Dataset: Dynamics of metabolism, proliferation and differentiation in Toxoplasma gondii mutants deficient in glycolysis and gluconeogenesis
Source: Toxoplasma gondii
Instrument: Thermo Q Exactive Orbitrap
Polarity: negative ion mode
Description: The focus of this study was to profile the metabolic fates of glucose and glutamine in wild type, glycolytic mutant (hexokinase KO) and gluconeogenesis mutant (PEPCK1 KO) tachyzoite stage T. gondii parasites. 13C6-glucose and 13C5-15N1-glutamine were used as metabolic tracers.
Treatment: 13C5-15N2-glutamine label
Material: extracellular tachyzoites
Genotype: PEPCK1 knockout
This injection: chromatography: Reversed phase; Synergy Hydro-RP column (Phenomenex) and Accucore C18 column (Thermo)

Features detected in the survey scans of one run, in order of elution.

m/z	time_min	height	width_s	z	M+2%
600.863	0.95	7.5e4	1	-	-
528.870	0.95	6.8e4	2	-	-
292.930	0.95	6.8e4	2	-	-
178.864	0.95	6.3e4	2	-	-
668.849	0.95	6.2e4	3	-	-
178.977	0.96	2.9e5	2	-	-
538.892	0.96	2.2e5	2	1	-
232.922	0.96	1.8e5	3	-	-
414.882	0.96	1.0e5	2	-	-
284.925	0.96	3.1e5	2	-	-
440.889	0.96	2.7e5	2	-	-
606.880	0.96	1.4e5	2	-	-
286.922	0.96	1.4e5	2	-	-
622.857	0.96	1.3e5	2	-	-
371.050	0.96	1.0e5	2	-	-
303.062	0.96	9.9e4	2	-	-
482.870	0.96	7.8e4	1	-	-
300.910	0.96	7.7e4	2	-	-
382.935	0.96	7.5e4	2	-	-
398.913	0.96	6.5e4	3	-	-
476.922	0.96	3.1e5	2	1	25
544.909	0.96	2.5e5	2	-	-
182.045	0.96	1.8e5	2	-	-
291.029	0.96	1.7e5	1	-	-
355.072	0.96	1.6e5	2	-	-
259.078	0.96	1.4e5	1	-	-
134.046	0.96	1.4e5	2	-	-
550.859	0.96	7.4e4	1	-	-
674.864	0.96	7.3e4	2	-	-
129.975	0.96	7.0e4	3	-	-
690.844	0.96	6.1e4	2	-	-
353.914	0.96	6.0e4	1	-	-
560.887	0.97	3.3e5	2	1	-
628.874	0.97	2.4e5	2	-	-
696.861	0.97	2.0e5	2	-	-
420.900	0.97	1.8e5	1	-	-
612.897	0.97	1.6e5	2	-	-
254.917	0.97	1.5e5	3	-	-
171.026	0.97	1.5e5	4	-	-
423.060	0.97	1.3e5	2	-	-
327.066	0.97	1.2e5	2	-	-
764.848	0.97	1.1e5	1	-	-
491.048	0.97	9.9e4	2	-	-
680.884	0.97	8.9e4	1	-	-
422.897	0.97	8.3e4	3	-	-
614.993	0.97	7.8e4	1	-	-
439.037	0.97	7.7e4	1	-	-
371.901	0.97	6.6e4	1	-	-
462.880	0.97	2.2e5	2	-	-
326.904	0.97	2.1e5	2	-	-
606.075	0.97	1.4e5	2	-	-
336.942	0.97	1.3e5	2	-	-
322.904	0.97	1.2e5	2	-	-
504.864	0.97	1.2e5	3	-	-
463.041	0.97	8.6e4	1	-	-
708.827	0.97	8.5e4	2	-	-
599.017	0.97	8.4e4	1	-	-
682.980	0.97	8.2e4	1	-	-
818.954	0.97	7.5e4	1	-	-
734.991	0.97	7.0e4	1	-	-
802.978	0.97	6.6e4	1	-	-
702.879	0.98	2.9e5	2	-	-
530.867	0.98	2.6e5	2	-	-
598.855	0.98	2.4e5	2	-	-
404.929	0.98	1.3e5	2	-	-
472.917	0.98	8.6e4	2	-	-
750.967	0.98	7.5e4	2	-	-
487.047	0.98	3.4e5	2	1	-
623.023	0.98	3.2e5	2	1	-
706.986	0.98	3.2e5	2	-	-
860.847	0.98	3.1e5	1	-	-
435.037	0.98	3.0e5	2	-	-
639.000	0.98	3.0e5	2	1	-
503.026	0.98	3.0e5	2	-	-
419.060	0.98	3.0e5	2	1	-
513.042	0.98	2.9e5	2	-	-
445.055	0.98	2.9e5	2	-	-
916.967	0.98	2.7e5	2	1	-
774.973	0.98	2.6e5	2	-	-
876.822	0.98	2.3e5	1	-	-
351.072	0.98	2.3e5	2	-	-
770.866	0.98	2.3e5	1	-	-
367.049	0.98	2.2e5	2	-	-
581.029	0.98	2.1e5	2	-	-
691.010	0.98	2.1e5	2	-	-
928.837	0.98	2.1e5	1	-	-
842.960	0.98	2.1e5	2	-	-
666.842	0.98	2.0e5	2	-	-
854.830	0.98	2.0e5	1	-	-
758.997	0.98	1.9e5	2	1	-
734.830	0.98	1.8e5	2	-	-
649.017	0.98	1.6e5	1	-	-
922.818	0.98	1.5e5	1	-	-
802.817	0.98	1.5e5	2	-	-
910.948	0.98	1.5e5	2	-	-
186.929	0.98	1.5e5	2	-	-
756.822	0.98	1.4e5	2	-	-
826.984	0.98	1.3e5	1	-	-
978.935	0.98	1.2e5	1	-	-
358.025	0.98	1.2e5	2	-	-
790.947	0.98	1.1e5	2	-	-
569.160	0.98	1.1e5	1	-	-
870.805	0.98	1.0e5	1	-	-
624.864	0.98	1.0e5	2	-	-
501.173	0.98	1.0e5	2	-	-
838.853	0.98	1.0e5	1	-	-
722.959	0.98	9.9e4	2	-	-
586.986	0.98	9.5e4	2	-	-
717.005	0.98	9.4e4	1	-	-
290.037	0.98	9.1e4	2	-	-
858.935	0.98	8.6e4	1	-	-
426.012	0.98	8.0e4	1	-	-
296.958	0.98	8.0e4	2	-	-
654.972	0.98	7.6e4	3	-	-
547.005	0.98	7.3e4	2	-	-
172.069	0.98	7.2e4	3	-	-
736.832	0.98	6.7e4	3	-	-
864.952	0.99	3.1e5	2	-	-
769.122	0.99	2.8e5	2	-	-
837.110	0.99	2.3e5	1	-	-
984.954	0.99	2.1e5	1	-	-
932.940	0.99	2.1e5	1	-	-
484.871	0.99	1.8e5	2	-	-
552.859	0.99	1.7e5	2	-	-
688.833	0.99	1.5e5	2	-	-
973.085	0.99	1.4e5	2	-	-
824.809	0.99	1.1e5	1	-	-
334.920	0.99	1.0e5	1	-	-
157.011	0.99	1.0e5	2	-	-
744.952	0.99	9.8e4	2	-	-
676.964	0.99	9.3e4	2	-	-
905.097	0.99	1.9e5	2	-	-
416.884	0.99	1.4e5	2	-	-
646.857	1.00	3.3e5	2	-	-
222.049	1.00	2.9e5	3	-	-
838.950	1.00	2.6e5	1	-	-
730.817	1.00	2.3e5	1	-	-
714.844	1.00	2.3e5	2	-	-
854.923	1.00	2.2e5	1	-	-
717.109	1.00	1.9e5	2	-	-
492.010	1.00	1.7e5	1	-	-
922.911	1.00	1.6e5	1	-	-
906.936	1.00	1.5e5	1	-	-
620.846	1.00	1.5e5	2	-	-
782.831	1.00	1.5e5	1	-	-
433.185	1.00	1.4e5	2	-	-
648.855	1.00	1.3e5	2	-	-
348.896	1.00	1.3e5	1	-	-
921.070	1.00	1.1e5	1	-	-
664.829	1.00	1.1e5	1	-	-
853.084	1.00	1.0e5	1	-	-
259.120	1.00	7.5e4	4	-	-
716.843	1.00	7.4e4	2	-	-
662.830	1.00	3.3e5	1	-	-
512.879	1.00	3.1e5	1	-	-
718.949	1.00	3.1e5	1	-	-
636.985	1.00	3.0e5	1	-	-
786.936	1.00	3.0e5	1	-	-
650.962	1.00	2.9e5	1	-	-
424.023	1.00	2.7e5	2	-	-
692.946	1.00	2.6e5	1	-	-
760.934	1.00	2.3e5	1	-	-
570.838	1.00	2.3e5	1	-	-
691.106	1.00	2.1e5	2	-	-
694.943	1.00	2.1e5	1	-	-
580.866	1.00	2.0e5	1	-	-
772.960	1.00	1.9e5	1	-	-
638.826	1.00	1.8e5	1	-	-
460.866	1.00	1.8e5	2	-	-
354.909	1.00	1.7e5	2	-	-
759.093	1.00	1.7e5	1	-	-
704.972	1.00	1.6e5	1	-	-
528.853	1.00	1.6e5	1	-	-
436.876	1.00	1.6e5	2	-	-
720.789	1.00	1.6e5	1	-	-
596.841	1.00	1.6e5	1	-	-
196.946	1.00	1.6e5	2	-	-
227.010	1.00	1.5e5	3	-	-
762.930	1.00	1.5e5	1	-	-
652.958	1.00	1.5e5	1	-	-
720.947	1.00	1.5e5	1	-	-
584.972	1.00	1.3e5	1	-	-
678.805	1.00	1.3e5	1	-	-
260.999	1.00	1.2e5	3	-	-
308.078	1.00	1.2e5	4	-	-
300.049	1.00	1.2e5	3	-	-
549.969	1.00	1.2e5	1	-	-
131.081	1.00	1.1e5	3	-	-
693.104	1.00	1.1e5	1	-	-
207.999	1.00	1.0e5	1	-	-
174.107	1.00	7.4e4	5	-	-
216.937	1.00	3.4e5	3	-	-
502.850	1.00	3.3e5	1	-	-
624.959	1.00	3.0e5	2	-	-
516.827	1.00	2.7e5	2	-	-
392.878	1.00	2.6e5	1	-	-
623.119	1.00	2.5e5	3	-	-
450.837	1.00	2.4e5	2	-	-
626.956	1.00	2.4e5	2	-	-
324.890	1.00	2.3e5	2	-	-
584.814	1.00	2.1e5	1	-	-
636.827	1.00	1.9e5	1	-	-
652.802	1.00	1.8e5	1	-	-
368.889	1.00	1.7e5	2	-	-
413.994	1.00	1.6e5	2	-	-
516.983	1.00	1.6e5	2	-	-
481.982	1.00	1.5e5	1	-	-
682.917	1.00	1.5e5	1	-	-
586.812	1.00	1.4e5	1	-	-
626.799	1.00	1.4e5	1	-	-
625.116	1.00	1.2e5	1	-	-
256.903	1.00	1.2e5	2	-	-
642.930	1.00	1.0e5	2	-	-
166.923	1.00	1.0e5	2	-	-
448.840	1.01	3.0e5	2	-	-
490.824	1.01	2.8e5	2	-	-
508.795	1.01	2.3e5	2	-	-
518.824	1.01	2.0e5	2	-	-
572.946	1.01	2.0e5	2	-	-
640.933	1.01	1.9e5	1	-	-
448.997	1.01	1.8e5	2	-	-
403.965	1.01	1.4e5	2	-	-
558.811	1.01	1.4e5	1	-	-
560.809	1.01	1.4e5	1	-	-
574.943	1.01	1.4e5	2	-	-
232.915	1.01	1.2e5	3	-	-
639.092	1.01	1.2e5	1	-	-
618.767	1.01	1.2e5	1	-	-
368.872	1.01	1.1e5	1	-	-
742.873	1.01	9.0e4	1	-	-
338.867	1.01	8.2e4	1	-	-
504.958	1.01	3.4e5	2	-	-
370.823	1.01	3.0e5	3	-	-
558.969	1.01	2.7e5	2	-	-
482.793	1.01	2.7e5	2	-	-
231.063	1.01	2.5e5	2	-	-
382.849	1.01	2.4e5	2	-	-
440.808	1.01	2.3e5	2	-	-
614.930	1.01	2.0e5	2	-	-
616.927	1.01	1.9e5	2	-	-
506.798	1.01	1.9e5	2	-	-
232.897	1.01	1.7e5	3	-	-
566.754	1.01	1.7e5	1	-	-
576.783	1.01	1.7e5	1	-	-
550.780	1.01	1.5e5	2	-	-
548.783	1.01	1.5e5	2	-	-
574.786	1.01	1.4e5	2	-	-
564.757	1.01	1.3e5	1	-	-
212.020	1.01	1.3e5	2	-	-
632.901	1.01	1.3e5	2	-	-
342.884	1.01	1.2e5	2	-	-
634.742	1.01	1.1e5	1	-	-
426.831	1.01	1.1e5	2	-	-
274.896	1.01	9.8e4	2	-	-
698.891	1.01	8.9e4	1	-	-
683.075	1.01	7.5e4	2	-	-
276.893	1.01	7.3e4	1	-	-
548.940	1.02	3.4e5	3	-	-
438.810	1.02	2.5e5	2	-	-
506.955	1.02	2.0e5	2	-	-
381.009	1.02	2.0e5	4	-	-
300.884	1.02	2.0e5	2	-	-
498.767	1.02	1.9e5	2	-	-
562.917	1.02	1.8e5	2	-	-
218.934	1.02	1.8e5	2	-	-
604.902	1.02	1.8e5	2	-	-
280.016	1.02	1.6e5	2	-	-
674.885	1.02	1.5e5	2	-	-
484.790	1.02	1.4e5	1	-	-
496.769	1.02	1.3e5	2	-	-
556.725	1.02	1.2e5	2	-	-
630.904	1.02	1.1e5	2	-	-
672.889	1.02	1.1e5	1	-	-
310.017	1.02	9.8e4	2	-	-
414.805	1.02	3.4e5	3	-	-
372.820	1.02	3.3e5	3	-	-
244.877	1.02	3.0e5	2	-	-
346.006	1.02	2.7e5	2	-	-
412.808	1.02	2.6e5	3	-	-
472.764	1.02	2.4e5	2	-	-
430.779	1.02	2.3e5	3	-	-
358.843	1.02	2.0e5	2	-	-
564.914	1.02	1.9e5	3	-	-
480.795	1.02	1.8e5	2	-	-
428.782	1.02	1.7e5	2	-	-
150.946	1.02	1.5e5	5	-	-
470.767	1.02	1.4e5	1	-	-
550.937	1.02	1.3e5	1	-	-
546.697	1.02	1.3e5	1	-	-
664.857	1.02	1.3e5	2	-	-
500.763	1.02	1.2e5	1	-	-
164.908	1.02	1.2e5	2	-	-
558.722	1.02	1.1e5	1	-	-
205.027	1.02	1.1e5	5	-	-
471.953	1.02	1.1e5	2	-	-
732.845	1.02	1.1e5	1	-	-
542.749	1.02	9.6e4	1	-	-
362.792	1.03	2.7e5	3	-	-
825.241	1.03	2.2e5	2	-	-
172.022	1.03	1.8e5	2	-	-
416.802	1.03	1.8e5	3	-	-
464.732	1.03	1.7e5	3	-	-
246.874	1.03	1.7e5	2	-	-
622.872	1.03	1.7e5	3	-	-
474.761	1.03	1.7e5	2	-	-
488.738	1.03	1.6e5	2	-	-
480.706	1.03	1.4e5	2	-	-
432.776	1.03	1.3e5	2	-	-
461.924	1.03	1.2e5	1	-	-
680.832	1.03	1.2e5	3	-	-
486.741	1.03	1.1e5	2	-	-
520.693	1.03	1.1e5	3	-	-
598.709	1.03	9.3e4	2	-	-
757.253	1.03	3.2e5	2	-	-
480.141	1.03	3.1e5	2	-	-
649.122	1.03	2.8e5	3	-	-
773.226	1.03	2.2e5	1	-	-
236.845	1.03	1.9e5	4	-	-
234.848	1.03	1.8e5	4	-	-
213.085	1.03	1.7e5	1	-	-
571.105	1.03	1.7e5	2	-	-
402.779	1.03	1.7e5	4	-	-
841.214	1.03	1.6e5	2	-	-
145.097	1.03	1.1e5	1	-	-
624.870	1.03	8.9e4	2	-	-
548.129	1.03	8.6e4	1	-	-
394.105	1.04	1.7e5	1	-	-
263.097	1.04	1.6e5	1	-	-
538.665	1.04	1.2e5	3	-	-
219.056	1.04	1.1e5	3	-	-
741.034	1.04	9.6e4	2	-	-
588.592	1.04	8.1e4	3	-	-
371.125	1.04	2.9e5	2	-	-
428.127	1.04	2.1e5	2	-	-
418.753	1.04	1.3e5	3	-	-
786.720	1.04	1.1e5	2	-	-
540.908	1.04	3.4e5	5	-	-
554.885	1.04	3.3e5	5	-	-
602.815	1.04	3.0e5	3	-	-
404.776	1.04	3.0e5	5	-	-
247.974	1.04	2.9e5	8	-	-
299.988	1.04	2.9e5	3	-	-
453.892	1.04	2.9e5	2	-	-
494.929	1.04	2.7e5	5	-	-
594.873	1.04	2.6e5	3	-	-
360.794	1.04	2.6e5	4	-	-
420.750	1.04	2.5e5	3	-	-
337.975	1.04	2.5e5	5	-	-
606.899	1.04	2.3e5	3	-	-
364.116	1.04	2.2e5	2	-	-
357.947	1.04	2.2e5	3	-	-
406.773	1.04	2.1e5	3	-	-
598.867	1.04	2.1e5	5	-	-
364.788	1.04	2.1e5	1	-	-
552.888	1.04	2.0e5	5	-	-
424.991	1.04	2.0e5	6	-	-
670.802	1.04	2.0e5	2	-	-
654.828	1.04	2.0e5	4	-	-
293.113	1.04	2.0e5	1	-	-
422.747	1.04	2.0e5	3	-	-
414.143	1.04	2.0e5	2	-	-
556.882	1.04	2.0e5	3	-	-
478.709	1.04	1.9e5	2	-	-
415.905	1.04	1.9e5	5	-	-
462.735	1.04	1.9e5	4	-	-
417.902	1.04	1.9e5	4	-	-
780.685	1.04	1.8e5	4	-	-
712.787	1.04	1.8e5	3	-	-
731.004	1.04	1.8e5	5	-	-
470.677	1.04	1.7e5	7	-	-
656.825	1.04	1.7e5	5	-	-
475.861	1.04	1.7e5	1	-	-
282.824	1.04	1.7e5	5	-	-
412.719	1.04	1.6e5	4	-	-
307.930	1.04	1.6e5	4	-	-
393.936	1.04	1.5e5	3	-	-
502.872	1.04	1.5e5	3	-	-
372.977	1.04	1.5e5	2	-	-
614.841	1.04	1.5e5	4	-	-
560.830	1.04	1.5e5	3	-	-
672.800	1.04	1.4e5	3	-	-
421.851	1.04	1.4e5	3	-	-
226.005	1.04	1.4e5	5	-	-
607.999	1.04	1.3e5	3	-	-
765.239	1.04	1.3e5	1	-	-
511.851	1.04	1.3e5	2	-	-
498.924	1.04	1.3e5	4	-	-
689.019	1.04	1.3e5	4	-	-
310.778	1.04	1.3e5	3	-	-
469.866	1.04	1.2e5	2	-	-
610.846	1.04	1.2e5	4	-	-
794.662	1.04	1.2e5	4	-	-
285.961	1.04	1.2e5	5	-	-
526.639	1.04	1.1e5	3	-	-
746.978	1.04	1.1e5	3	-	-
395.933	1.04	1.1e5	4	-	-
298.752	1.04	1.1e5	2	-	-
730.758	1.04	1.1e5	3	-	-
792.664	1.04	1.0e5	3	-	-
536.667	1.04	9.9e4	2	-	-
